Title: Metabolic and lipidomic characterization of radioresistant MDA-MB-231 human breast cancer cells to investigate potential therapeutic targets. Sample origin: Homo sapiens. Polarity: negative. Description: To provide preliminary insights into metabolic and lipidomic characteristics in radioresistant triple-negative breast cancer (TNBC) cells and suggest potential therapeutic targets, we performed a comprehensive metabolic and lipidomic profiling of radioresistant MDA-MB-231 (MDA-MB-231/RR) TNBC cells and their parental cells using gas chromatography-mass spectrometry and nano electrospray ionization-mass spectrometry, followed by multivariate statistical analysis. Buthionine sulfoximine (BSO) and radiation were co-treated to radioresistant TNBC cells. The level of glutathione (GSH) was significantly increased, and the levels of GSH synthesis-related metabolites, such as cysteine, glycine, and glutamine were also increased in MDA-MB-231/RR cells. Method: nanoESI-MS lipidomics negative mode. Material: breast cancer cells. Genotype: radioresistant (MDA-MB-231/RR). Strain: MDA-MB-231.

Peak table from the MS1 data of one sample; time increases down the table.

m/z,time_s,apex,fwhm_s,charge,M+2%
622.1,34,2.6e3,3,-,-
623.9,34,2.6e3,8,-,-
808.7,34,6.9e3,15,-,-
539.1,34,6.9e3,8,1,-
509.3,34,4.4e3,3,-,-
719.6,34,4.3e3,4,-,-
775.4,34,3.9e3,2,-,-
1041.6,34,3.6e3,4,-,-
804.7,34,3.5e3,9,-,-
533.2,34,3.3e3,12,-,-
508.6,34,2.9e3,3,-,-
746.6,34,2.7e3,4,-,-
539.8,34,2.7e3,8,-,-
568.3,34,5.9e3,4,-,-
606.3,34,4.9e3,7,-,-
835.6,34,4.8e3,8,-,-
626.1,34,3.2e3,6,1,-
1086.4,34,3.1e3,8,-,-
1039.4,34,3.1e3,8,-,-
1038.5,34,3.0e3,8,1,-
834.9,34,2.9e3,4,-,-
846.4,34,2.6e3,2,-,-
863.7,34,4.5e3,5,-,-
581.3,34,3.6e3,11,-,-
1065.7,34,3.6e3,9,-,-
509.6,34,3.5e3,1,-,-
629.9,34,3.2e3,4,-,-
582.1,34,6.5e3,3,-,-
722.5,34,4.5e3,11,-,-
1040.5,34,4.0e3,4,-,-
633.2,34,3.8e3,7,-,-
615.1,34,3.5e3,8,-,-
1014.4,34,3.0e3,4,-,-
614.9,34,2.6e3,1,-,-
568.1,34,5.2e3,1,-,-
831.6,34,4.8e3,7,-,-
538.6,34,4.6e3,3,-,-
616.9,34,4.1e3,6,-,-
605.0,34,3.4e3,12,-,-
742.6,34,2.7e3,3,-,-
887.6,34,6.1e3,2,1,-
550.1,34,4.4e3,9,-,-
810.5,34,4.2e3,2,-,-
766.7,34,4.1e3,3,-,-
805.9,34,4.0e3,2,-,-
836.5,34,4.0e3,10,1,-
631.2,34,3.6e3,8,-,-
1062.6,34,3.2e3,8,-,-
1062.9,34,2.7e3,1,-,-
751.5,34,2.6e3,2,-,-
748.6,34,6.1e3,3,1,-
558.5,34,5.8e3,3,-,-
819.5,34,4.4e3,5,-,-
721.6,34,3.6e3,3,-,-
804.4,34,3.1e3,3,-,-
773.6,34,2.9e3,5,-,-
596.3,35,6.7e3,4,-,-
607.1,35,6.3e3,4,-,-
588.0,35,5.6e3,15,-,-
831.6,35,4.8e3,6,-,-
511.1,35,4.5e3,5,1,-
551.2,35,4.1e3,13,-,-
633.0,35,4.1e3,5,-,-
864.6,35,3.2e3,7,-,-
812.5,35,3.0e3,5,1,-
484.2,35,2.9e3,5,-,-
599.6,35,2.7e3,2,-,-
1090.4,35,2.7e3,6,-,-
578.2,35,6.5e3,17,-,-
759.1,35,4.5e3,3,-,-
776.6,35,4.1e3,5,1,-
1067.4,35,3.6e3,1,-,-
553.2,35,3.2e3,3,-,-
865.6,35,3.1e3,8,1,-
598.8,35,2.8e3,4,-,-
816.5,35,2.5e3,4,-,-
612.1,35,6.1e3,18,-,-
539.4,35,4.4e3,2,-,-
576.2,35,4.0e3,1,-,-
604.9,35,2.9e3,10,-,-
720.6,35,2.8e3,3,-,-
1065.7,35,4.9e3,3,-,-
642.2,35,3.5e3,5,-,-
591.1,35,3.5e3,4,-,-
1090.7,35,2.7e3,3,-,-
747.8,35,6.5e3,1,-,-
592.2,35,5.6e3,7,-,-
567.4,35,5.2e3,1,-,-
560.0,35,5.0e3,5,-,-
835.6,35,4.4e3,7,-,-
552.3,35,4.2e3,11,-,-
607.5,35,4.1e3,3,-,-
577.5,35,3.6e3,7,-,-
549.6,35,2.8e3,2,-,-
785.2,35,6.8e3,9,-,-
598.1,35,3.9e3,7,-,-
833.4,35,3.4e3,6,-,-
533.1,35,3.3e3,4,-,-
597.6,35,2.8e3,6,-,-
1012.7,35,2.8e3,4,-,-
716.6,35,2.5e3,3,-,-
818.5,35,6.2e3,9,1,-
538.4,35,4.9e3,5,-,-
610.0,36,6.0e3,3,-,-
590.0,36,4.9e3,12,-,-
808.8,36,4.7e3,2,-,-
534.4,36,4.6e3,3,-,-
632.3,36,3.6e3,10,-,-
774.6,36,3.4e3,2,-,-
764.5,36,3.0e3,6,-,-
1046.8,36,2.8e3,2,-,-
556.7,36,4.3e3,4,-,-
818.2,36,4.2e3,2,-,-
1068.5,36,4.2e3,2,-,-
617.2,36,3.6e3,5,-,-
773.6,36,3.2e3,7,-,-
582.5,36,5.9e3,1,-,-
790.5,36,5.9e3,11,-,-
523.1,36,2.6e3,8,-,-
812.5,36,3.0e3,6,1,-
1063.6,36,2.8e3,3,-,-
816.2,36,2.6e3,3,-,-
1055.2,36,2.6e3,4,-,-
886.6,36,6.7e3,10,-,-
774.5,36,4.5e3,8,1,-
761.7,36,4.3e3,2,-,-
618.1,36,3.8e3,7,-,-
1061.2,36,3.1e3,6,-,-
549.2,36,2.9e3,9,-,-
835.1,36,2.9e3,2,-,-
612.5,36,6.3e3,5,-,-
593.5,36,3.5e3,2,-,-
618.1,36,3.2e3,7,-,-
836.8,36,3.2e3,6,-,-
510.2,36,2.9e3,3,-,-
1037.1,36,2.9e3,2,-,-
1031.5,36,2.9e3,2,-,-
641.1,36,2.7e3,9,-,-
639.6,36,2.6e3,3,-,-
559.9,37,4.8e3,4,-,-
614.1,37,4.7e3,4,-,-
576.0,37,4.2e3,4,-,-
776.6,37,3.7e3,3,1,-
576.3,37,3.4e3,3,-,-
1060.4,37,2.8e3,10,-,-
1069.7,37,2.7e3,6,-,-
846.5,37,2.6e3,4,-,-
590.2,37,4.2e3,4,-,-
750.6,37,4.2e3,9,1,-
615.5,37,3.5e3,2,-,-
844.5,37,2.8e3,7,-,-
595.1,37,6.0e3,7,-,-
863.7,37,5.1e3,10,-,-
1012.7,37,3.7e3,4,-,-
1090.7,37,2.7e3,9,1,-
830.6,37,2.5e3,7,-,-
1014.6,37,3.7e3,3,-,-
659.3,37,3.0e3,4,-,-
720.6,37,2.8e3,4,-,-
512.1,37,2.6e3,6,-,-
718.6,37,6.8e3,12,-,-
609.8,37,4.8e3,3,-,-
508.8,37,4.0e3,2,-,-
577.1,37,3.8e3,11,-,-
597.0,37,3.0e3,7,-,-
751.8,37,2.7e3,2,-,-
617.1,37,4.1e3,11,-,-
1066.3,37,3.6e3,6,-,-
746.6,37,3.2e3,8,-,-
648.2,37,3.0e3,8,-,-
578.9,37,2.8e3,4,-,-
590.6,37,2.5e3,2,-,-
809.3,37,5.0e3,5,-,-
722.6,37,4.1e3,2,-,-
861.6,37,3.9e3,5,-,-
613.5,37,3.7e3,4,-,-
600.3,37,3.5e3,6,-,-
745.6,37,2.9e3,6,-,-
1038.7,37,2.9e3,3,-,-
606.8,37,5.8e3,10,-,-
789.1,37,5.8e3,5,-,-
538.2,37,5.1e3,12,-,-
719.6,37,4.9e3,3,-,-
762.4,37,3.8e3,8,-,-
567.5,37,3.2e3,1,-,-
637.0,37,3.1e3,9,-,-
1062.3,37,3.0e3,7,-,-
642.0,37,2.9e3,7,-,-
1042.3,37,2.8e3,6,1,-
820.5,37,2.8e3,9,-,-
613.2,38,5.2e3,4,-,-
758.4,38,4.2e3,2,-,-
888.6,38,4.1e3,6,-,-
615.5,38,4.1e3,2,-,-
597.1,38,3.7e3,3,-,-
887.1,38,3.0e3,1,-,-
744.5,38,2.8e3,4,-,-
1039.6,38,2.7e3,8,-,-
600.9,38,2.7e3,8,-,-
535.6,38,6.8e3,3,-,-
588.0,38,5.6e3,9,-,-
568.4,38,5.5e3,2,-,-
775.6,38,3.8e3,10,-,-
766.5,38,3.5e3,4,-,-
1069.5,38,3.0e3,8,1,-
658.2,38,2.7e3,5,-,-
1036.6,38,2.6e3,8,-,-
748.8,38,5.2e3,3,-,-
606.5,38,4.3e3,4,-,-
551.1,38,4.1e3,3,-,-
721.5,38,3.0e3,3,-,-
510.1,38,2.9e3,15,-,-
1038.1,38,2.9e3,6,-,-
694.5,38,2.8e3,2,-,-
792.5,38,2.6e3,4,-,-
883.7,38,3.0e3,6,-,-
1053.7,38,2.9e3,2,-,-
631.7,38,2.9e3,2,-,-
818.5,38,5.7e3,5,1,-
750.7,38,4.6e3,2,-,-
693.5,38,3.4e3,11,-,-
596.2,38,6.2e3,8,1,-
749.6,38,4.7e3,5,-,-
766.6,38,4.4e3,3,-,-
811.2,38,2.9e3,7,-,-
742.7,38,2.6e3,4,-,-
595.1,38,6.4e3,6,-,-
609.9,38,5.8e3,4,-,-
508.8,38,4.7e3,4,-,-
617.3,38,3.4e3,3,-,-
1068.6,38,3.0e3,3,-,-
774.3,39,3.6e3,3,-,-
832.9,39,3.1e3,13,-,-
596.0,39,4.5e3,3,-,-
818.8,39,4.2e3,2,-,-
1066.9,39,3.8e3,6,-,-
606.1,39,3.6e3,4,-,-
581.7,39,3.2e3,3,-,-
567.1,39,5.4e3,10,-,-
1040.6,39,4.8e3,6,-,-
630.7,39,3.9e3,8,-,-
591.2,39,3.2e3,13,-,-
634.4,39,3.0e3,12,-,-
511.1,39,4.7e3,9,-,-
784.7,39,4.6e3,13,-,-
600.1,39,4.6e3,8,-,-
833.7,39,3.5e3,15,-,-
721.6,39,3.3e3,9,-,-
1042.7,39,3.1e3,6,-,-
745.6,39,3.0e3,6,-,-
614.8,39,2.9e3,4,-,-
612.0,39,6.8e3,10,-,-
568.2,39,6.6e3,8,-,-
616.0,39,6.5e3,1,-,-
614.3,39,5.3e3,5,-,-
509.2,39,4.9e3,6,-,-
588.4,39,4.2e3,4,-,-
783.5,39,3.2e3,10,-,-
1068.5,39,3.2e3,2,-,-
744.7,39,3.1e3,11,-,-
864.6,39,3.0e3,5,-,-
591.3,39,3.0e3,3,-,-
622.1,39,2.8e3,1,-,-
1060.4,39,2.7e3,8,-,-
748.6,39,5.8e3,5,-,-
773.6,39,2.9e3,4,-,-
790.6,39,5.5e3,4,-,-
719.6,39,4.5e3,5,-,-
599.6,39,3.9e3,3,-,-
632.4,39,3.7e3,2,-,-
551.0,39,3.4e3,4,-,-
1041.6,39,2.8e3,6,-,-
532.9,39,2.8e3,3,-,-
626.4,39,2.7e3,2,-,-
764.5,39,2.6e3,4,-,-
807.2,39,6.2e3,3,-,-
1062.6,39,3.4e3,9,-,-
778.7,39,2.7e3,1,-,-
610.1,40,6.0e3,2,-,-
805.5,40,4.9e3,9,-,-
805.9,40,4.1e3,2,-,-
630.0,40,3.7e3,3,-,-
567.8,40,3.6e3,2,-,-
814.1,40,3.0e3,2,-,-
792.5,40,2.9e3,7,-,-
605.0,40,2.8e3,8,-,-
576.0,40,4.7e3,10,1,-
640.1,40,3.6e3,9,-,-
751.5,40,2.6e3,5,-,-
758.2,40,5.6e3,11,-,-
804.5,40,3.9e3,6,-,-
862.6,40,3.2e3,5,-,-
626.2,40,3.1e3,7,-,-
510.0,40,3.0e3,9,-,-
838.4,40,3.0e3,5,1,-
861.8,40,2.6e3,1,-,-
556.1,40,2.5e3,2,-,-
609.4,40,6.1e3,2,-,-
590.2,40,4.3e3,1,-,-
1038.6,40,3.6e3,5,-,-
1042.7,40,3.3e3,4,-,-
810.7,40,2.8e3,2,-,-
883.6,40,2.7e3,5,1,-
844.4,40,2.7e3,7,1,-
560.2,40,4.8e3,8,-,-
1040.7,40,4.4e3,8,-,-
597.9,40,3.3e3,6,-,-
1065.0,40,3.1e3,4,-,-
1085.8,40,2.7e3,1,-,-
759.7,40,6.8e3,4,-,-
539.2,40,5.5e3,6,-,-
618.1,40,3.3e3,9,-,-
511.4,40,3.1e3,3,-,-
1036.5,40,2.8e3,5,1,-
718.7,40,5.9e3,1,-,-
559.4,40,5.0e3,2,-,-
865.5,40,2.5e3,7,-,-
887.6,41,6.9e3,9,1,-
592.2,41,4.9e3,10,-,-
580.8,41,4.1e3,4,-,-
805.1,41,3.9e3,3,-,-
1068.8,41,3.8e3,3,-,-
550.4,41,3.4e3,1,-,-
549.1,41,3.2e3,9,-,-
1087.5,41,3.1e3,4,1,-
1038.4,41,2.6e3,6,-,-
750.6,41,4.2e3,7,-,-
631.2,41,4.2e3,8,-,-
577.7,41,4.9e3,3,-,-
767.5,41,3.5e3,3,-,-
744.6,41,3.3e3,10,-,-
600.2,41,3.2e3,7,-,-
533.3,41,2.8e3,14,-,-
1086.1,41,2.8e3,6,-,-
742.6,41,2.8e3,11,1,-
579.3,41,2.8e3,1,-,-
512.2,41,2.7e3,6,-,-
615.9,41,6.4e3,2,-,-
747.9,41,6.2e3,1,-,-
557.0,41,6.0e3,14,-,-
790.5,41,4.9e3,4,-,-
1088.6,41,2.8e3,5,-,-
1062.0,41,2.6e3,8,-,-
582.3,41,6.5e3,8,-,-
835.7,41,5.6e3,4,-,-
784.0,41,4.8e3,9,-,-
1065.7,41,3.8e3,9,-,-
556.3,41,3.1e3,9,-,-
642.1,41,3.0e3,7,-,-
716.6,41,2.8e3,10,-,-
591.2,41,2.8e3,2,-,-
553.2,41,2.5e3,5,-,-
610.1,41,6.9e3,2,-,-
582.0,41,5.0e3,4,-,-
863.7,41,4.1e3,2,-,-
1065.9,41,3.8e3,7,1,-
809.8,41,3.8e3,9,-,-
592.9,41,3.2e3,5,-,-
811.5,41,2.9e3,4,-,-
559.9,41,4.6e3,16,-,-
612.8,41,4.6e3,5,-,-
831.6,41,4.2e3,13,-,-
615.2,41,3.6e3,12,-,-
579.2,41,3.5e3,9,-,-
751.0,41,2.7e3,1,-,-
622.1,41,2.6e3,12,-,-
609.3,41,6.6e3,2,-,-
557.2,41,4.7e3,8,-,-
632.2,41,4.0e3,9,-,-
576.3,41,3.9e3,5,-,-
757.8,41,3.8e3,4,-,-
633.3,41,3.6e3,5,-,-
834.7,41,3.4e3,5,-,-
606.1,41,3.4e3,3,-,-
642.1,41,3.1e3,6,-,-
806.8,42,5.1e3,14,-,-
533.9,42,3.3e3,1,-,-
1043.6,42,3.0e3,4,1,-
778.5,42,2.9e3,9,-,-
538.5,42,5.8e3,13,-,-
580.1,42,5.2e3,8,-,-
790.3,42,3.8e3,2,-,-
510.8,42,3.6e3,5,-,-
624.2,42,3.2e3,14,1,-
1087.2,42,3.2e3,11,-,-
1089.7,42,2.6e3,2,-,-
1058.5,42,2.5e3,4,1,-
589.2,42,4.2e3,6,-,-
593.5,42,4.0e3,4,-,-
633.0,42,3.9e3,2,-,-
590.6,42,3.2e3,6,-,-
803.5,42,3.2e3,5,-,-
648.2,42,2.7e3,5,-,-
857.5,42,2.6e3,1,-,-
1012.4,42,2.5e3,3,-,-
836.5,42,3.7e3,8,-,-
605.2,42,2.6e3,4,-,-
614.3,42,4.0e3,4,-,-
598.8,42,3.3e3,6,-,-
791.5,42,3.2e3,6,-,-
